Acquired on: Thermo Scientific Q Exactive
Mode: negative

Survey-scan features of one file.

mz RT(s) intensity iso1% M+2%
329.980 1031 1.6e5 - -
728.881 1031 1.5e5 - -
618.923 1031 1.4e5 - -
470.925 1031 1.3e5 - -
171.027 1031 1.2e5 - -
386.783 1031 3.0e5 - -
573.956 1031 2.9e5 - -
330.989 1031 2.6e5 - -
606.999 1031 2.4e5 - -
517.452 1031 1.8e5 - -
246.857 1031 1.6e5 - -
646.878 1031 1.6e5 - -
140.009 1031 1.5e5 - -
549.961 1031 1.4e5 - -
822.005 1031 1.4e5 - -
328.794 1031 1.4e5 - -
369.980 1032 4.0e5 - -
712.964 1032 3.8e5 - -
606.942 1032 3.5e5 46 -
615.993 1032 2.9e5 - -
435.952 1032 2.5e5 - -
483.938 1032 1.2e5 - -
650.989 1032 1.2e5 - -
157.054 1032 1.0e5 - -
128.005 1032 3.1e5 - -
412.967 1032 2.7e5 - -
495.947 1032 2.5e5 - -
82.003 1032 2.3e5 - -
729.947 1032 2.0e5 - -
74.024 1032 1.7e5 - -
283.961 1032 1.7e5 - -
587.964 1032 1.6e5 - -
101.011 1032 1.5e5 - -
908.918 1032 1.5e5 - -
454.945 1032 1.3e5 - -
594.961 1033 4.2e5 40 -
120.017 1033 3.6e5 - -
140.994 1033 3.4e5 - -
533.986 1033 2.9e5 - -
655.959 1033 2.4e5 - -
